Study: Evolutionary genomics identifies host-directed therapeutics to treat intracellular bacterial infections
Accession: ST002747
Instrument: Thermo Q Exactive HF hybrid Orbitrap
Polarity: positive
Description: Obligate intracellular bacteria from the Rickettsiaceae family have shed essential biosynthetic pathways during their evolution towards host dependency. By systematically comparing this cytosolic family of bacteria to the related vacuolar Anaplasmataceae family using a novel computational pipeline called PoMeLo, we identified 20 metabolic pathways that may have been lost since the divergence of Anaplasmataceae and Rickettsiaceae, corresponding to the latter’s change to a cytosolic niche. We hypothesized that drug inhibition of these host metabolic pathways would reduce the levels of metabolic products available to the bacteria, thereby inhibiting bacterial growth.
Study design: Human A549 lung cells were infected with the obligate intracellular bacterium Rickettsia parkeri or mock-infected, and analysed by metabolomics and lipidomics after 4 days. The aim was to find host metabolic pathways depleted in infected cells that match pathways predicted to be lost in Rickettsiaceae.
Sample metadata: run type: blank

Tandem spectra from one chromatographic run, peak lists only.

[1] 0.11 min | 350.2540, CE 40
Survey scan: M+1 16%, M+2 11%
mz,intensity
56.0505,142
105.0737,752
107.0531,214
133.1049,666
143.0901,146
154.8791,122
171.1205,999
218.1579,158
274.2739,107
301.7960,241
350.2554,327

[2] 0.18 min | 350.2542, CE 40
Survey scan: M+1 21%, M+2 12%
mz,intensity
71.8972,130
105.0736,700
133.1044,716
135.0842,223
151.0977,150
171.1200,999
218.1570,196
235.9713,126
301.7917,245
350.2537,412

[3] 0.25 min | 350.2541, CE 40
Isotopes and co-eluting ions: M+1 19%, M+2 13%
mz,intensity
105.0737,999
107.0532,221
115.0943,171
133.1051,649
135.0840,196
143.0899,231
146.1448,158
171.1201,998
194.0936,127
218.1584,210
350.2543,342

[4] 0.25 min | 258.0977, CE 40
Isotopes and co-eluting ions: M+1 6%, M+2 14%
mz,intensity
93.0585,128
106.0659,502
151.1001,43
186.0589,75
258.0967,999

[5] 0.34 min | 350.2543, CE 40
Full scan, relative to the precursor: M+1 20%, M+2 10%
mz,intensity
51.9032,123
77.0423,181
105.0735,762
107.0529,162
133.1048,648
143.0893,196
171.1199,999
192.1920,122
218.1575,230
301.7952,188
322.1604,152
350.2538,432

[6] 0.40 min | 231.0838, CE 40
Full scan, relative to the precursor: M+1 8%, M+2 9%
mz,intensity
69.1009,14
231.0845,999

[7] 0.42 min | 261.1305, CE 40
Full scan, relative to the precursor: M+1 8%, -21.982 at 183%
mz,intensity
52.9494,6
62.9467,9
86.0975,7
93.0423,7
107.9669,9
135.0035,8
164.0752,7
243.1023,24
261.1343,999

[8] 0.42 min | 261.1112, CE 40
mz,intensity
107.9672,381
135.0034,342
149.8936,232
217.1061,442
243.1014,999

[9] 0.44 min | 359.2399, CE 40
mz,intensity
123.0421,130
135.0034,50
146.0981,50
197.0788,60
278.8099,49
301.7973,104
359.2447,999

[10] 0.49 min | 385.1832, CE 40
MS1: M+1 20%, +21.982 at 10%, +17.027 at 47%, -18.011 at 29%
mz,intensity
59.0616,145
123.0423,573
137.0585,284
181.0837,197
211.0978,157
230.8834,156
301.7937,397
385.1828,999

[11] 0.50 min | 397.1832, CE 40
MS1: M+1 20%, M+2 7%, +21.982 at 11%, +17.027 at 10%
mz,intensity
59.0501,74
59.0614,81
103.9705,85
121.0631,128
123.0422,312
123.0804,77
136.9352,77
137.0582,102
207.0993,127
209.0784,368
267.1203,233
301.7924,139
397.1831,999

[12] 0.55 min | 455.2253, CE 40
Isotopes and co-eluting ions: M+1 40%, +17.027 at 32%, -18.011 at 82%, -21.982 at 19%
mz,intensity
58.9493,147
97.0658,184
99.0452,193
123.0427,254
177.0910,128
208.0776,136
209.0795,313
210.0783,132
301.8106,149
370.9818,158
444.4417,151
455.2271,999

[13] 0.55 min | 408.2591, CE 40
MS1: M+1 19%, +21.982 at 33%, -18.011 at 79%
mz,intensity
57.0344,375
89.0605,328
97.0655,671
99.0448,999
101.0600,568
113.0600,395
195.1225,388
223.9642,284
301.7957,561
360.9837,253
362.9637,279
408.2582,514

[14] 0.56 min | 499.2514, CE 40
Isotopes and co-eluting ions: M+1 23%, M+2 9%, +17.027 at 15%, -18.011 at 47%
mz,intensity
58.0313,267
59.0614,322
118.1167,276
123.0426,939
181.0842,286
197.0800,412
301.7865,592
349.7022,286
383.8263,275
499.2534,999

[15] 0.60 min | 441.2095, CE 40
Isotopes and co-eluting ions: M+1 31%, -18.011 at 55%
mz,intensity
123.0425,999
169.0019,396
193.0838,330
210.8753,278
244.2381,351
265.7281,306
301.7902,716
309.9892,340
427.8978,317

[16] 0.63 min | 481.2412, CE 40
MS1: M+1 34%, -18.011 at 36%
mz,intensity
95.8429,391
193.0872,416
301.7984,756
481.2477,999

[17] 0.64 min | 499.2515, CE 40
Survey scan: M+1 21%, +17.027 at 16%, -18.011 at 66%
mz,intensity
53.9347,438
59.0614,622
105.8590,465
123.0424,904
123.0806,471
142.8830,474
184.8749,554
197.0783,709
301.7782,750
499.2500,999

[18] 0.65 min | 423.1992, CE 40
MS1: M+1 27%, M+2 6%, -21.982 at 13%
mz,intensity
57.0710,73
94.8569,55
95.0868,67
240.2326,507
301.7897,93
423.1967,999

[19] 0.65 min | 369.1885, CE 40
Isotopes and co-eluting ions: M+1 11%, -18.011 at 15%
mz,intensity
53.9930,259
123.0820,275
135.0784,394
177.0890,416
183.0644,339
352.2838,302
369.1898,999

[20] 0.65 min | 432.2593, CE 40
mz,intensity
60.0816,406
88.1127,549
89.0605,999
91.0984,341
97.0658,684
99.0452,443
102.1277,430
119.0858,513
133.0864,631
168.0249,338
276.9047,380
415.2508,513

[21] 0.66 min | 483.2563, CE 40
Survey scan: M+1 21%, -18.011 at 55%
mz,intensity
104.0317,473
118.8849,388
123.0419,482
301.7975,809
315.2834,454
321.1193,457
483.2583,999

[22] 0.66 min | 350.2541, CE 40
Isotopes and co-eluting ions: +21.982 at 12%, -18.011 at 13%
mz,intensity
89.9312,161
105.0740,756
107.0529,279
113.0601,158
133.1043,922
171.1207,999
183.0770,192
228.2050,178
291.7679,174
301.7918,454
350.2531,498

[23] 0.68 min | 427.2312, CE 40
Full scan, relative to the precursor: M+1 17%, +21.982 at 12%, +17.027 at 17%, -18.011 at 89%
mz,intensity
123.0423,347
154.9559,189
241.7731,231
301.7880,521
427.2310,999

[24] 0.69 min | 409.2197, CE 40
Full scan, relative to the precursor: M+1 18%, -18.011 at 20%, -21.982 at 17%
mz,intensity
64.0786,420
101.0668,330
123.0432,490
149.0304,376
163.1963,368
176.0811,430
301.7835,999
409.2184,884

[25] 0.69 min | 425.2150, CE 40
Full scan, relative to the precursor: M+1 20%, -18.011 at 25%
mz,intensity
66.0267,480
123.0420,986
207.1319,523
319.3729,523
425.2114,999

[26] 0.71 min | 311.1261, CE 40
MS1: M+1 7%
mz,intensity
57.0709,260
69.0707,204
142.9386,350
209.1186,396
237.1108,229
301.7792,219
311.1269,999

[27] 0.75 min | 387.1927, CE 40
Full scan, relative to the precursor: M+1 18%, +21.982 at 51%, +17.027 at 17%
mz,intensity
57.0710,209
67.9113,83
71.0502,123
83.0502,228
108.0144,69
175.0158,962
245.2862,82
275.0690,86
301.7899,235
331.1301,999
387.1900,351

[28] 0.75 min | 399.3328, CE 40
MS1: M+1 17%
mz,intensity
59.0613,999
100.1288,19
102.8734,19
301.7921,57

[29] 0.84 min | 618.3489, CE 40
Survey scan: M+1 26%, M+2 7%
mz,intensity
55.0554,715
83.0500,270
101.0605,429
111.0450,999
129.0555,708
147.0655,367
149.1319,255
201.1131,844
401.2221,316

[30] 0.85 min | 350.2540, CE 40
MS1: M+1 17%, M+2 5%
mz,intensity
105.0738,974
115.0957,165
124.0655,159
133.1049,553
143.0888,257
151.0973,171
171.1205,999
200.0804,191
218.1582,186
244.8473,142
301.7899,195
328.0127,144
333.2810,185
350.2528,537

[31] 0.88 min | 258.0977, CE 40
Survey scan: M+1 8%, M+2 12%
mz,intensity
58.0662,116
70.0708,38
93.0582,157
106.0658,475
258.0967,999

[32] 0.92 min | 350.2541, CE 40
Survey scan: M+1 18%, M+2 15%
mz,intensity
81.0711,270
95.0864,267
105.0736,875
107.0532,258
109.0322,207
115.0942,181
133.1046,786
143.0895,222
171.1200,999
218.1587,285
301.7986,260
333.2783,263
350.2560,519

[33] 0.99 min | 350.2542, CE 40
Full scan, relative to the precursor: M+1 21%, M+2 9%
mz,intensity
56.0503,115
90.9598,113
105.0737,680
107.0534,173
133.1047,611
135.0847,123
171.1202,999
218.1584,179
301.8009,214
350.2541,362

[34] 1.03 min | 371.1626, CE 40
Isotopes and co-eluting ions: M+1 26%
mz,intensity
89.0607,133
93.8861,98
105.9656,110
147.0660,134
188.0330,132
371.1620,999

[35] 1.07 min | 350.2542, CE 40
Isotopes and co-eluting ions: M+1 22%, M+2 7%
mz,intensity
50.9121,110
56.0505,189
63.0922,104
77.0430,132
91.0148,104
105.0738,804
107.0534,271
115.0945,224
121.0695,117
124.0483,123
133.1050,721
135.0843,119
143.0895,234
151.0983,122
156.1213,148
171.1205,999
218.1578,222
301.7815,256
305.8049,114
350.2572,429

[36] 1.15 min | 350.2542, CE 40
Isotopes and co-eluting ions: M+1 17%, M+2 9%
mz,intensity
75.0044,102
77.0429,171
105.0740,663
109.0331,158
115.0948,169
133.1044,770
151.0968,178
156.1204,115
171.1199,999
218.1572,246
350.2556,461

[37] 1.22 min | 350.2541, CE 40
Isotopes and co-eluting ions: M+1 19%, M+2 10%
mz,intensity
50.9386,101
59.0323,106
91.0217,116
105.0735,747
107.0532,119
115.0949,126
133.1045,591
143.0895,140
143.8935,113
151.0971,147
156.1207,145
171.1204,999
218.1583,160
218.2138,94
241.8496,99
301.7922,247
350.2577,323

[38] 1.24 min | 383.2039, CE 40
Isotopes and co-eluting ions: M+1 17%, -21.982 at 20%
mz,intensity
195.9822,67
279.8430,57
301.8051,121
383.2054,999

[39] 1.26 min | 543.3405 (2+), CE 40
mz,intensity
89.0604,168
105.0704,999
228.9492,135
287.3995,111
301.7972,253
316.1924,124
538.0244,120
618.3324,125

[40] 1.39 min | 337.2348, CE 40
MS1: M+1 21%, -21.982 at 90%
mz,intensity
68.5395,66
95.8471,76
103.0758,77
155.1007,72
337.2349,999
